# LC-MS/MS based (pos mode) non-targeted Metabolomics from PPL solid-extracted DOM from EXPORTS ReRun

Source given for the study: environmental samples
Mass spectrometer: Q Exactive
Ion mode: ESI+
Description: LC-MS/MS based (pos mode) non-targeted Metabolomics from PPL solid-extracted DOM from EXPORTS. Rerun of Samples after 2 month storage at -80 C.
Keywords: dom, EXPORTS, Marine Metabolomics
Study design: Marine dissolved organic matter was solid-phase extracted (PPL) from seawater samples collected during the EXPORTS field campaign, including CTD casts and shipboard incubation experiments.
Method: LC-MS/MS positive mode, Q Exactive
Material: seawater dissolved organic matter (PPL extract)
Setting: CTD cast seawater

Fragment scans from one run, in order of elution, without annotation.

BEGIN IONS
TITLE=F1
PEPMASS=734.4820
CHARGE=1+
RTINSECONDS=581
54.005 4
57.071 6
74.097 100
124.998 4
147.186 12
183.163 45
185.159 44
254.043 4
433.978 4
647.064 4
END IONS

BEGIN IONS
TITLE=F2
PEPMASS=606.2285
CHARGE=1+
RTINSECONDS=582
57.071 12
59.050 3
74.097 100
217.022 23
217.048 9
303.262 3
303.314 5
303.348 4
307.282 4
404.284 3
END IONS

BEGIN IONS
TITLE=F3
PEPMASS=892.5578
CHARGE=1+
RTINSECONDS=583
74.097 83
147.185 14
183.162 100
185.159 14
219.256 5
297.707 5
303.318 8
401.293 20
403.291 7
413.155 5
END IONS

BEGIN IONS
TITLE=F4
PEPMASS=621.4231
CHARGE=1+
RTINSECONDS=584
57.071 3
74.097 100
147.186 8
183.162 54
185.159 15
216.917 4
216.943 9
303.334 3
END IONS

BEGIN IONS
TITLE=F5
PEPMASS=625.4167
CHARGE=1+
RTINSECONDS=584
57.070 3
74.097 100
75.101 4
140.043 3
147.186 5
183.162 21
185.160 28
197.231 4
214.191 3
303.334 8
END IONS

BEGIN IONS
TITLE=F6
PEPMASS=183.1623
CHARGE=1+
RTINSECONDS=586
56.943 5
57.071 9
72.938 17
74.097 100
90.948 8
97.969 3
113.964 32
131.975 15
141.959 7
159.969 11
END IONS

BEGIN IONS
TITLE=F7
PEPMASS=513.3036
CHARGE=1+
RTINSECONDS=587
57.033 3
74.097 31
75.101 3
80.990 3
126.014 3
292.763 3
303.325 5
314.064 3
487.701 4
513.305 100
END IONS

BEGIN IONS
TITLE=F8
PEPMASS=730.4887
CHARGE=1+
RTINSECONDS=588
74.097 100
147.186 14
183.162 83
185.159 17
292.227 4
401.292 2
403.290 3
END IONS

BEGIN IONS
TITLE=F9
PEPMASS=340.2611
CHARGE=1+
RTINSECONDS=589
57.071 13
74.097 100
98.985 39
155.046 5
218.816 7
303.337 2
END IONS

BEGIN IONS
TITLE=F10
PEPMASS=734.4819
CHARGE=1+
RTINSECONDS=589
57.071 3
74.097 100
142.168 2
147.186 8
183.162 34
185.159 33
218.904 11
294.223 3
303.323 3
420.320 3
END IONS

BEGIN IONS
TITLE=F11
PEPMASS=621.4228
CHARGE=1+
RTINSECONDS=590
74.097 100
147.186 9
183.162 44
185.159 11
222.756 2
621.423 8
END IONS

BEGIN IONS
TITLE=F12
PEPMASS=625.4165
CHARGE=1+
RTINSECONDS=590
57.071 4
74.097 100
75.101 4
147.186 5
183.163 20
185.159 27
END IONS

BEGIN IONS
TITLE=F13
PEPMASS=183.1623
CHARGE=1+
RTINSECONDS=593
56.943 8
57.071 10
72.938 21
74.097 100
90.948 8
113.964 44
118.967 5
131.974 24
141.958 8
159.969 14
END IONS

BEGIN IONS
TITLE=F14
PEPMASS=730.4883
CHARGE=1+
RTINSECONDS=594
57.071 2
74.097 100
147.185 12
183.162 73
185.159 12
218.136 6
218.164 6
292.227 4
303.337 2
END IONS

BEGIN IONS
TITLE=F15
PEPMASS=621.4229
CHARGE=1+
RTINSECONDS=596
74.097 100
147.186 13
183.162 57
185.159 12
END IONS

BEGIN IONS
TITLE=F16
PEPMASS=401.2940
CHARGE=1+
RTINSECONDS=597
74.097 100
147.186 4
183.162 10
401.288 11
END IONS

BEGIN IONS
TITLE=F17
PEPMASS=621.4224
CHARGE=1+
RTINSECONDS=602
57.070 4
74.097 100
105.012 4
147.186 8
183.162 45
185.159 9
303.313 4
367.107 4
526.175 4
611.954 4
END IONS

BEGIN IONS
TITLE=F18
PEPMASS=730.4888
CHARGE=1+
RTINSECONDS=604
57.071 3
74.097 100
147.186 13
161.858 2
183.162 87
185.159 18
236.897 2
292.229 6
345.732 2
401.296 3
END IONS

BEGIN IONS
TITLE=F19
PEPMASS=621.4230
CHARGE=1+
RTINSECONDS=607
57.070 3
74.097 100
147.186 11
165.092 2
183.162 44
185.159 8
303.337 4
END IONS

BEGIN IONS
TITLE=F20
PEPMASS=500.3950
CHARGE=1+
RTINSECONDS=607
57.071 14
74.097 100
117.105 4
303.332 6
END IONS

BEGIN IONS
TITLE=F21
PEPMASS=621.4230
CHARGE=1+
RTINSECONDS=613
57.070 4
74.097 100
80.948 3
147.185 8
183.162 50
185.159 11
195.181 2
303.321 4
END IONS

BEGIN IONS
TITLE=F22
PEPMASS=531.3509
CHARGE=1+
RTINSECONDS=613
57.071 5
74.097 40
75.101 6
86.114 5
217.813 26
217.839 12
303.323 6
357.146 6
362.179 5
531.349 100
END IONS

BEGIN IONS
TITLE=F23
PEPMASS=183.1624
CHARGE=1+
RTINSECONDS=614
56.943 8
57.071 8
72.938 20
74.097 100
90.948 7
97.969 3
113.964 43
131.974 18
141.959 8
159.969 13
END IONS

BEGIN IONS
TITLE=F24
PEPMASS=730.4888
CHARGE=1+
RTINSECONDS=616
57.070 4
74.097 100
87.044 3
147.185 9
183.162 70
185.159 12
242.207 3
292.227 4
303.324 3
381.136 3
END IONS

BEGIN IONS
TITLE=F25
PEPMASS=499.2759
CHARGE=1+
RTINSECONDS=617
57.071 15
74.097 100
144.056 4
217.843 32
303.323 7
339.682 5
END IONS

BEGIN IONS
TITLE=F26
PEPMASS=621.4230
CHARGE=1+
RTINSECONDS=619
74.097 100
147.185 9
183.162 55
185.159 14
189.933 2
208.176 2
244.745 2
303.311 2
303.344 4
621.421 4
END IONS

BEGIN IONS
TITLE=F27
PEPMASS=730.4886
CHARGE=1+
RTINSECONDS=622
74.097 100
147.186 11
183.162 83
185.160 17
216.980 28
292.227 5
303.321 5
343.131 3
611.160 3
694.600 3
END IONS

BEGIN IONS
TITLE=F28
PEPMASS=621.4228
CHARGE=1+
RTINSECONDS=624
74.097 100
147.186 9
183.162 56
185.159 13
303.342 2
END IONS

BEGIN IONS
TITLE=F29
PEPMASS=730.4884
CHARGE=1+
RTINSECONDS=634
57.071 5
71.086 4
74.097 100
80.948 3
85.102 5
147.186 13
183.162 87
185.159 18
225.110 3
292.228 4
END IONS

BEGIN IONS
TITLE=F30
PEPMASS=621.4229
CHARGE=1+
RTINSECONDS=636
74.097 100
147.186 10
183.162 53
185.159 13
END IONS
